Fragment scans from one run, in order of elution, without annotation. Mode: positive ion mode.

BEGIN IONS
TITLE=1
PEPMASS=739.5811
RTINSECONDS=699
233.081 20
244.134 20
251.092 64
262.143 24
269.101 100
288.118 22
290.141 18
305.172 17
306.134 21
308.148 67
381.227 41
553.372 17
570.381 16
572.389 52
630.400 33
632.414 26
684.520 55
720.579 21
END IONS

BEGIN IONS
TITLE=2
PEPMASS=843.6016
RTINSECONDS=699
118.121 43
122.097 69
128.105 45
300.157 79
310.149 44
318.170 72
346.167 100
565.236 46
670.431 50
722.538 57
730.459 43
731.451 52
782.556 88
784.590 53
839.604 63
840.488 43
840.620 79
841.591 52
END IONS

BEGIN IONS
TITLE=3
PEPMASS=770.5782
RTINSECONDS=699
184.073 55
217.085 14
269.100 17
279.090 17
307.078 22
493.264 16
512.314 14
551.287 16
645.399 15
662.376 14
663.410 49
664.388 13
766.548 33
766.590 20
766.685 22
767.579 38
768.566 19
770.575 100
END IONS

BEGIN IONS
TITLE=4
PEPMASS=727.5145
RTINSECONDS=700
184.071 14
205.086 15
233.079 15
250.144 36
251.092 51
251.147 18
269.101 100
270.106 32
293.171 29
294.139 15
311.264 21
312.262 15
381.228 31
493.357 20
725.028 19
725.524 18
725.621 15
727.513 54
END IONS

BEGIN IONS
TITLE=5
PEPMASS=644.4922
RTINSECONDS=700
149.059 17
165.057 21
193.050 21
211.061 54
213.075 20
229.070 14
363.179 25
383.206 17
391.282 14
405.187 19
423.199 47
461.255 12
475.306 33
476.306 19
535.323 100
536.328 25
587.431 24
644.494 12
END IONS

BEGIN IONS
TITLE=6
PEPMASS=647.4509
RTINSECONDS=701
183.069 2
193.049 3
194.126 2
207.135 2
211.061 9
212.063 4
213.078 2
363.178 7
423.198 6
447.312 2
474.291 4
475.302 6
476.307 3
535.325 13
536.326 6
537.331 3
587.427 4
647.451 100
END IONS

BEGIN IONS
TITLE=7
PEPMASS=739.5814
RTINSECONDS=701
216.099 28
216.139 33
233.083 30
244.133 62
262.145 59
269.103 57
290.139 43
306.135 23
308.151 100
460.267 28
518.269 33
550.411 49
558.524 34
572.392 65
630.395 48
632.410 62
684.517 81
721.584 27
END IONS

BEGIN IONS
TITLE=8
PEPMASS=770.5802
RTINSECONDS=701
184.073 98
325.089 21
381.156 24
391.279 22
392.286 23
487.338 23
551.277 28
589.333 32
623.411 44
646.395 22
663.409 100
664.411 34
766.574 23
766.676 23
767.576 25
768.601 23
768.769 27
770.580 89
END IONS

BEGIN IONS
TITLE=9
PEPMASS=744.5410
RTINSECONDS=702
205.085 6
233.082 5
244.134 3
251.093 24
262.146 4
269.102 11
290.140 4
308.149 13
309.155 3
572.393 10
573.396 3
575.353 5
632.414 12
684.518 13
685.523 6
687.487 6
742.524 12
744.540 100
END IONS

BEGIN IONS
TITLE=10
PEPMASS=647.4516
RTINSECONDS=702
193.049 7
207.135 3
211.060 11
212.063 3
361.203 3
363.180 5
364.185 3
423.201 8
424.205 3
475.302 13
476.305 5
477.312 2
535.327 16
536.327 4
587.427 3
588.435 4
645.496 3
647.451 100
END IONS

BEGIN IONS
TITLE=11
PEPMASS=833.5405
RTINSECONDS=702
184.072 8
231.101 11
249.111 18
259.096 30
277.107 39
278.109 12
295.118 58
296.120 13
334.164 12
337.129 12
346.170 36
364.178 12
658.431 8
770.553 9
829.589 27
830.581 75
831.576 55
833.538 100
END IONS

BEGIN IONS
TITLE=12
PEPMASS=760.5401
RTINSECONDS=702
184.073 14
207.031 10
254.250 15
265.111 11
272.262 17
285.010 10
299.058 16
364.176 13
476.300 13
548.392 11
582.549 17
600.557 72
601.555 34
648.418 21
757.559 30
758.215 11
758.579 28
760.534 100
END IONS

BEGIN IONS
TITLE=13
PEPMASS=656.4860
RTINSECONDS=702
151.074 17
179.072 29
189.055 17
189.137 15
197.085 15
225.074 100
432.237 14
434.245 14
437.212 43
440.337 16
467.339 29
477.314 22
489.318 20
544.364 24
549.343 62
601.434 15
653.569 15
656.486 98
END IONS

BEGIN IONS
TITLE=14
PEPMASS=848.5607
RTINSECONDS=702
184.071 14
245.124 12
291.119 12
301.164 14
309.130 18
318.169 16
320.176 16
347.167 17
348.169 15
672.433 11
784.579 27
785.593 16
787.531 12
789.545 14
844.581 100
845.584 80
846.581 42
848.568 62
END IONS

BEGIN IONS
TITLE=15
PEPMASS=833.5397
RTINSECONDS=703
184.071 23
231.097 18
249.113 19
259.097 31
277.108 53
295.118 77
296.121 25
318.172 23
334.159 22
346.163 37
347.169 14
364.173 40
648.451 21
773.515 15
829.591 37
830.583 57
831.578 48
833.540 100
END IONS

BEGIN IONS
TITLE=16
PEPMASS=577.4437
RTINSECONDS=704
164.919 3
201.173 3
237.143 3
295.190 15
296.186 3
297.197 3
481.184 3
519.204 6
521.203 4
535.244 10
535.401 5
536.245 3
537.238 5
574.391 4
574.443 3
575.423 13
575.484 6
577.443 100
END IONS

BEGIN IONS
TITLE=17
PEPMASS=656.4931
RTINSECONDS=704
151.075 20
179.069 36
197.081 24
207.066 27
225.076 100
226.078 19
377.190 20
432.235 23
434.249 18
437.212 33
467.337 39
468.341 14
489.319 12
544.360 33
546.372 25
549.339 67
601.443 18
656.485 83
END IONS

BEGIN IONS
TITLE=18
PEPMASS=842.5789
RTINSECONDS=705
254.154 2
272.164 2
282.148 3
300.161 7
318.170 5
328.155 4
346.165 24
347.167 4
364.174 5
670.425 5
671.428 3
722.531 2
730.446 4
731.456 2
782.553 9
783.560 7
784.575 2
842.576 100
END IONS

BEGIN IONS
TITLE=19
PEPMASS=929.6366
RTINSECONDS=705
326.172 7
372.186 25
373.178 8
390.190 18
391.192 13
408.206 12
461.301 9
611.261 7
656.283 8
675.487 11
676.487 9
809.583 8
817.504 10
847.644 9
869.610 33
870.622 28
927.612 31
929.633 100
END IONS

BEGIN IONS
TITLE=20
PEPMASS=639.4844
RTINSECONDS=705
133.064 5
151.074 12
161.058 16
162.064 6
179.070 23
189.058 5
197.080 15
207.064 22
225.075 100
226.079 15
243.085 11
264.122 5
337.198 9
338.208 5
355.210 28
356.214 8
467.335 19
468.341 7
END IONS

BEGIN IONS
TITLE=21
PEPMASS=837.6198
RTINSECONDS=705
254.156 12
259.098 13
272.167 16
282.149 18
295.117 14
300.158 43
318.171 26
328.151 22
346.165 100
347.168 16
364.174 18
476.300 11
648.444 15
670.428 26
730.447 15
782.552 66
783.561 27
834.550 14
END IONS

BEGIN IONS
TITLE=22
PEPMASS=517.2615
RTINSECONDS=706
384.169 4
415.780 4
446.244 5
461.279 11
462.276 7
471.233 3
471.508 5
488.221 14
488.284 4
489.224 9
489.276 4
490.228 3
492.469 4
499.254 5
502.230 5
503.244 3
514.436 4
517.258 100
END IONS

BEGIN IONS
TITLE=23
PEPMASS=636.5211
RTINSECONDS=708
151.080 11
161.063 28
163.112 18
179.070 34
189.054 14
190.122 9
192.139 10
207.067 42
218.121 13
225.075 100
243.088 36
264.124 53
282.134 44
337.200 11
355.212 28
467.335 29
468.342 12
633.449 10
END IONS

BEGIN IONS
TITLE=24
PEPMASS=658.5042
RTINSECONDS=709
161.061 6
179.070 11
189.055 5
207.066 30
225.076 74
226.079 7
377.192 11
434.251 10
489.318 21
490.321 5
546.376 33
547.379 7
549.341 14
550.341 4
601.443 26
602.446 7
656.484 4
658.502 100
END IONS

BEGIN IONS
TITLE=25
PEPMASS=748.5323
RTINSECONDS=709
228.086 10
233.080 8
251.091 22
274.146 12
320.149 27
359.258 7
450.284 11
554.399 11
562.405 13
576.387 9
666.531 10
674.528 7
687.485 9
688.508 27
689.521 13
709.380 7
745.536 8
748.531 100
END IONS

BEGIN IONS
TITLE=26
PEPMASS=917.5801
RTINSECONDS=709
182.187 14
244.182 9
342.244 8
460.237 9
551.260 47
552.274 18
607.260 9
608.250 9
638.277 11
639.280 61
640.278 18
641.287 10
745.461 11
789.993 8
914.563 9
914.605 12
915.623 26
917.574 100
END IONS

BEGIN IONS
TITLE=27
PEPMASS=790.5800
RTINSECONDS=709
154.155 5
184.073 26
184.101 4
256.136 9
320.148 22
338.155 5
382.059 6
450.285 7
512.210 5
624.325 5
626.579 5
627.581 4
674.517 4
772.328 4
774.614 4
786.587 7
788.551 9
790.581 100
END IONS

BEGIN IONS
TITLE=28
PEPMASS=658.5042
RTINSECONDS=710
151.076 6
179.070 13
207.066 32
225.077 100
226.081 9
377.194 14
434.252 8
437.213 11
467.332 6
489.318 21
490.321 7
546.375 15
549.340 28
550.343 9
601.444 14
602.446 5
656.486 6
658.502 69
END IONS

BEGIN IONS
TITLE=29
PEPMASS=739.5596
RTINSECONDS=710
228.136 8
265.111 9
274.139 9
283.113 8
306.138 12
320.151 10
321.150 15
378.279 8
395.241 8
433.272 8
463.304 16
487.310 9
575.428 92
576.432 51
577.437 15
683.505 8
737.503 13
739.556 100
END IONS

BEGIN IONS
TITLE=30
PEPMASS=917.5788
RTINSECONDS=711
521.259 11
551.260 57
552.261 30
553.262 11
582.249 15
583.253 11
598.290 11
599.293 19
600.290 10
606.273 12
607.255 16
608.258 11
609.275 12
635.292 10
639.281 85
640.277 14
915.614 21
917.577 100
END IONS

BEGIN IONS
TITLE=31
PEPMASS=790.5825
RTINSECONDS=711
128.109 5
136.148 5
146.984 5
184.075 43
246.158 5
320.154 5
382.076 4
450.266 4
512.196 11
522.351 6
624.314 5
730.481 6
786.519 5
787.463 4
787.594 6
788.550 5
790.580 100
END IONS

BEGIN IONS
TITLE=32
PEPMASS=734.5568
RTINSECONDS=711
184.074 14
228.139 29
246.153 16
256.130 36
274.141 30
276.154 13
292.153 26
302.137 24
320.150 100
321.151 41
322.157 13
338.157 24
450.282 41
451.288 25
562.410 31
575.422 56
576.440 14
732.561 17
END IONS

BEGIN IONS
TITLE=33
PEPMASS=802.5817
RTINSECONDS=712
128.104 7
184.074 14
321.148 5
390.337 10
402.071 4
403.089 6
445.281 5
478.273 4
577.305 7
674.532 6
689.416 8
741.534 5
799.391 5
799.488 6
799.598 6
800.561 5
800.693 5
802.580 100
END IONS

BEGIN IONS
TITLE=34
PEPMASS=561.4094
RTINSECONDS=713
163.145 8
337.157 11
338.167 6
449.291 10
450.283 8
525.449 6
558.514 15
559.393 6
559.516 13
559.591 8
561.409 100
END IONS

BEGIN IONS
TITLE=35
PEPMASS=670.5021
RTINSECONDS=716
115.088 3
119.087 4
163.109 5
177.088 2
316.106 3
334.126 8
335.121 5
428.237 3
446.250 20
447.250 8
501.392 4
558.374 23
558.469 5
559.379 20
560.390 4
668.518 6
670.500 100
END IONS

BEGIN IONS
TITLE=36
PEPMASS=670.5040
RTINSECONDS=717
334.126 4
428.238 3
446.251 17
447.254 5
558.377 30
559.379 13
560.380 4
670.503 100
END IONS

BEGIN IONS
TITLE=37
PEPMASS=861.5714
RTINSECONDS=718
217.106 7
275.098 6
293.104 8
305.100 14
311.112 18
333.098 18
351.104 18
635.381 7
750.451 7
751.457 8
801.555 15
802.546 13
803.560 13
804.554 8
857.600 6
858.611 9
859.617 16
861.568 100
END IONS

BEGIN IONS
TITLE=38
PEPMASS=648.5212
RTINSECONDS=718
121.066 19
147.120 15
150.095 12
174.130 25
175.109 9
177.128 10
202.125 48
203.125 9
204.139 51
205.141 12
266.141 11
276.123 88
277.129 15
294.133 100
295.131 9
406.261 22
645.500 14
646.397 11
END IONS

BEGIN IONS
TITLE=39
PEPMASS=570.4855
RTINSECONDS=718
109.066 21
125.060 24
181.049 100
182.060 16
199.062 99
200.064 25
202.049 21
311.185 50
314.306 13
326.303 12
351.179 24
428.389 18
463.302 52
553.456 15
554.443 19
568.504 13
568.565 30
570.480 68
END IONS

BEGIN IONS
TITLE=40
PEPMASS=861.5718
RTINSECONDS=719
217.098 10
287.090 11
293.103 9
293.170 12
305.102 30
309.098 17
311.111 21
315.085 10
351.109 18
407.170 11
575.431 19
670.499 9
689.410 10
801.549 20
803.562 15
857.606 11
858.609 29
861.571 100
END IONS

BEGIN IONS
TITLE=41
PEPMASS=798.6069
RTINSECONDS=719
150.126 11
178.803 6
184.075 22
185.074 4
400.088 8
600.271 6
794.490 5
795.491 5
795.760 11
796.495 7
796.581 5
798.605 100
END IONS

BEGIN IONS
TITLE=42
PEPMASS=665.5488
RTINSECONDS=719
199.059 13
204.137 24
239.089 16
276.120 41
277.125 26
281.209 13
294.136 17
295.129 16
334.127 21
406.267 15
407.258 14
428.245 23
446.254 83
558.375 100
661.451 14
662.489 20
663.440 18
663.474 31
END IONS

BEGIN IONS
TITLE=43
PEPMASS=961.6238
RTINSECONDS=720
285.115 7
303.120 8
322.128 8
331.119 8
349.128 46
350.134 14
360.176 8
367.140 12
388.182 10
406.181 9
898.636 10
901.600 8
902.605 7
957.648 7
958.660 100
958.777 7
959.661 43
961.622 91
END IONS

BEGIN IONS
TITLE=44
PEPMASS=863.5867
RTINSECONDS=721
201.094 8
247.098 14
269.082 11
283.117 8
288.094 10
293.103 16
305.103 13
311.114 18
333.095 9
351.102 10
352.111 10
689.421 10
798.609 14
799.617 11
801.547 15
803.555 16
861.566 61
863.583 100
END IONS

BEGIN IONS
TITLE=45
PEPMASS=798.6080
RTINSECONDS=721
184.073 28
185.079 6
487.362 6
576.421 4
630.906 7
766.245 5
795.503 8
795.546 6
796.579 6
798.603 100
END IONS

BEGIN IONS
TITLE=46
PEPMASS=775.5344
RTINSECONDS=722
184.077 8
221.075 5
265.068 7
268.266 5
269.264 6
310.307 7
328.314 5
552.288 5
596.565 12
597.559 5
614.576 27
615.581 20
616.585 7
663.408 16
664.406 12
772.527 5
773.525 10
775.532 100
END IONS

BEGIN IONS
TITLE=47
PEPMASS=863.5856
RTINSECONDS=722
219.097 8
247.098 9
293.102 10
309.090 10
311.115 18
312.110 7
315.085 8
333.096 15
351.110 9
361.168 8
367.177 9
798.612 16
799.611 13
801.550 12
803.575 9
804.569 9
861.569 100
863.584 93
END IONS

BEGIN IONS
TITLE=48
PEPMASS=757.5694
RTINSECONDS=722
184.072 7
222.147 4
223.057 4
307.089 5
320.150 7
371.149 4
432.243 11
515.312 6
515.382 15
516.380 14
543.378 5
645.446 13
646.445 4
754.508 5
754.598 7
754.666 5
755.559 6
757.568 100
END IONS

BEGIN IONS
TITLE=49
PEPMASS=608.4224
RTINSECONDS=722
123.116 5
282.277 4
285.015 4
356.218 5
601.985 4
605.422 6
606.427 4
606.477 7
606.548 4
608.420 100
END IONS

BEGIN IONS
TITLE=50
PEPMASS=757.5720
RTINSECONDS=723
223.066 3
281.048 3
285.027 3
299.063 3
431.247 7
432.240 7
489.321 3
489.400 3
515.379 14
516.323 2
516.391 7
533.315 5
544.350 7
561.398 3
645.447 14
646.452 8
754.628 4
757.570 100
END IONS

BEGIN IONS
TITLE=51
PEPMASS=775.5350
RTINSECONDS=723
195.091 4
250.249 4
268.263 4
286.275 5
596.559 9
597.567 6
607.364 4
614.570 16
615.571 10
663.407 17
664.406 10
665.419 4
665.456 4
719.468 4
772.524 4
773.392 4
773.535 7
775.534 100
END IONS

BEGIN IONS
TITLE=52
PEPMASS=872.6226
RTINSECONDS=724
184.071 10
278.116 12
305.100 9
323.114 31
378.151 8
420.200 8
432.437 8
535.234 8
589.353 8
595.253 17
596.252 13
756.548 11
758.473 9
760.511 12
812.606 9
815.568 24
870.609 39
872.619 100
END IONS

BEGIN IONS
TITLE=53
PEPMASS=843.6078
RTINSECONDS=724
305.155 7
306.159 6
311.117 7
503.242 6
601.477 5
602.423 5
650.473 5
672.445 6
731.468 5
761.608 11
762.603 6
783.586 14
784.595 7
839.487 8
840.500 9
841.504 9
841.666 6
843.607 100
END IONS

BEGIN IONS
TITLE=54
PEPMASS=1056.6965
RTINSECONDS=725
370.207 5
370.284 7
371.180 8
399.209 9
416.205 8
426.189 7
438.261 5
444.197 19
462.205 5
500.264 5
518.276 5
519.274 9
816.103 7
996.674 14
997.686 10
1054.977 8
1056.699 100
END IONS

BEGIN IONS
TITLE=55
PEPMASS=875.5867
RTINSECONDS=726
277.106 16
298.135 7
305.102 19
316.151 9
317.175 8
323.112 31
324.116 8
362.162 8
535.234 10
594.252 8
700.471 9
760.498 10
812.600 15
815.566 9
872.622 100
872.712 9
873.625 50
875.585 98
END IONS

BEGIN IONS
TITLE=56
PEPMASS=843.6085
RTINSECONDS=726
184.076 9
259.143 10
541.401 6
583.247 10
601.422 6
649.472 6
671.455 6
731.483 7
732.490 6
761.601 10
774.541 6
775.539 7
775.598 6
783.580 20
784.585 13
839.500 6
840.499 11
843.606 100
END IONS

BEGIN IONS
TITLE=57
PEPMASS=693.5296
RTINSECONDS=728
161.063 6
238.221 6
411.271 12
488.440 7
651.479 5
689.496 5
690.515 10
691.454 6
691.504 13
691.592 5
693.526 100
END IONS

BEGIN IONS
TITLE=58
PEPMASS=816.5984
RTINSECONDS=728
146.984 5
184.077 6
185.038 7
302.180 9
314.280 7
337.178 5
390.349 9
627.498 8
637.510 7
785.554 9
812.586 6
814.553 9
814.633 5
816.597 100
END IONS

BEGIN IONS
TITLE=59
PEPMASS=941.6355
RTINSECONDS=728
205.165 7
332.168 5
374.168 6
423.199 4
760.570 8
876.583 6
905.966 7
938.672 7
939.662 8
941.626 100
END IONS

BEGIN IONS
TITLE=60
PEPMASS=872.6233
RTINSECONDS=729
259.098 12
261.110 5
277.105 10
287.091 9
305.104 30
323.113 32
324.114 11
362.159 8
380.173 5
700.480 5
703.440 10
760.503 5
812.600 11
813.604 7
815.566 18
816.568 9
870.602 19
872.620 100
END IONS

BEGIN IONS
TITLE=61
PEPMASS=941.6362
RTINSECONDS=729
351.877 9
374.155 10
561.241 5
619.390 8
630.344 9
661.219 7
670.442 8
875.553 6
937.657 6
938.692 8
941.637 100
END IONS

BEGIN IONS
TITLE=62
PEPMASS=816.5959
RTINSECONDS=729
184.073 5
202.045 5
323.157 6
341.285 8
353.267 6
379.243 8
391.342 6
438.271 8
591.489 13
592.501 6
603.400 7
737.506 9
813.616 6
814.569 8
814.626 7
816.593 100
END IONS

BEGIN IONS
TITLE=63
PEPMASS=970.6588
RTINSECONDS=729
307.122 9
372.175 10
382.177 7
400.174 11
400.254 7
418.188 18
419.190 14
798.593 10
799.611 8
800.614 11
910.632 18
911.645 12
912.652 10
913.667 8
966.579 8
966.638 8
968.657 7
970.658 100
END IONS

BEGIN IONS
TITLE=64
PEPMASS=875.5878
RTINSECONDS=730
231.100 5
259.097 8
277.108 12
287.091 8
305.104 20
306.108 6
323.113 37
324.117 9
362.160 6
379.178 6
703.440 7
755.544 5
812.603 6
815.569 17
816.571 9
872.621 42
873.626 22
875.587 100
END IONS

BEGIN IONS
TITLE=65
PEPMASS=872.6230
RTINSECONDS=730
243.099 10
259.098 23
277.109 12
287.091 17
305.102 40
306.105 11
323.113 81
324.117 10
362.161 15
379.174 9
643.419 11
703.437 12
761.502 11
812.598 12
815.566 40
816.567 13
870.608 22
872.622 100
END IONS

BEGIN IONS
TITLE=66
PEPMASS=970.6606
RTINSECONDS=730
326.176 6
327.187 4
351.118 4
372.185 5
387.115 4
400.179 7
418.190 10
419.192 13
420.176 5
798.522 6
850.604 4
858.533 5
910.638 11
911.640 7
913.672 5
967.669 6
968.630 5
970.663 100
END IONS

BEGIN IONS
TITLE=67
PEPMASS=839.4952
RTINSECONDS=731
207.141 24
269.227 27
277.154 28
290.205 24
323.161 29
324.160 33
561.532 33
566.425 35
583.254 53
584.246 22
617.510 37
649.478 20
671.473 26
672.455 27
783.582 67
784.581 54
837.563 27
839.486 100
END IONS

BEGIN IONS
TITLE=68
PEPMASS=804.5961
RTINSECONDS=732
146.986 5
184.071 4
187.153 4
217.107 5
376.320 3
453.210 5
640.576 5
790.624 7
800.630 3
801.563 3
802.585 4
804.597 100
END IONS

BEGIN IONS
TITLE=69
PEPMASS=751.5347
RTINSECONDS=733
219.210 8
260.235 8
294.313 7
341.165 8
356.191 6
495.292 8
496.308 7
497.308 24
498.301 13
609.518 7
709.386 11
710.377 16
711.387 10
712.386 7
748.596 7
749.526 7
749.568 8
751.530 100
END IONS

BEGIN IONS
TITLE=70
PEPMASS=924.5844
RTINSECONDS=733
523.233 12
539.262 8
567.260 12
568.260 8
582.245 20
583.254 58
584.256 25
585.260 9
598.277 16
599.288 28
600.284 13
611.249 16
643.278 8
877.581 8
889.547 9
921.573 100
922.576 71
924.582 8
END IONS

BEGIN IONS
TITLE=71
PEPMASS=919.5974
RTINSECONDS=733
438.241 13
523.232 21
524.237 10
566.251 18
567.258 25
582.247 27
583.254 100
584.259 37
598.277 44
599.284 57
600.290 26
610.242 16
611.248 23
612.250 10
861.553 14
877.585 13
889.548 11
919.596 19
END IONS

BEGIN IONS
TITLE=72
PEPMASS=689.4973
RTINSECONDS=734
271.065 3
353.118 3
403.244 3
409.257 4
421.250 3
463.155 4
465.243 14
503.301 4
577.371 24
577.463 2
578.377 6
579.375 9
685.447 5
686.344 4
686.435 6
686.522 6
687.511 16
689.497 100
END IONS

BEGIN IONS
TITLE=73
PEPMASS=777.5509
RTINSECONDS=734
221.082 13
224.105 7
249.076 14
250.078 11
265.073 6
267.087 30
268.085 9
275.239 6
497.311 8
523.325 6
602.549 14
605.400 8
607.328 7
614.577 8
665.418 11
764.603 14
775.533 45
777.551 100
END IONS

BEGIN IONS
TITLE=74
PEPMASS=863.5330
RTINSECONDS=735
453.229 16
481.223 26
482.229 11
496.211 25
497.211 27
498.225 53
499.237 25
511.196 10
524.207 14
525.209 37
526.215 11
584.217 15
585.232 86
586.235 15
587.244 10
678.483 12
861.568 14
863.535 100
END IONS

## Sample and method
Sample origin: Tunicata
Instrument: Bruker Maxis qTOF
Study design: Extracts of South African tunicates were profiled by LC-MS/MS for molecular networking. The runs are individual collected specimens with no designed comparison.
Preparation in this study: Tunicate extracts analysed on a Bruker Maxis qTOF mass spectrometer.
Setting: South Africa marine collection
Method: Bruker Maxis qTOF
Material: tunicate extract
Data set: South African Tunicate Collection
Keywords: Tunicates
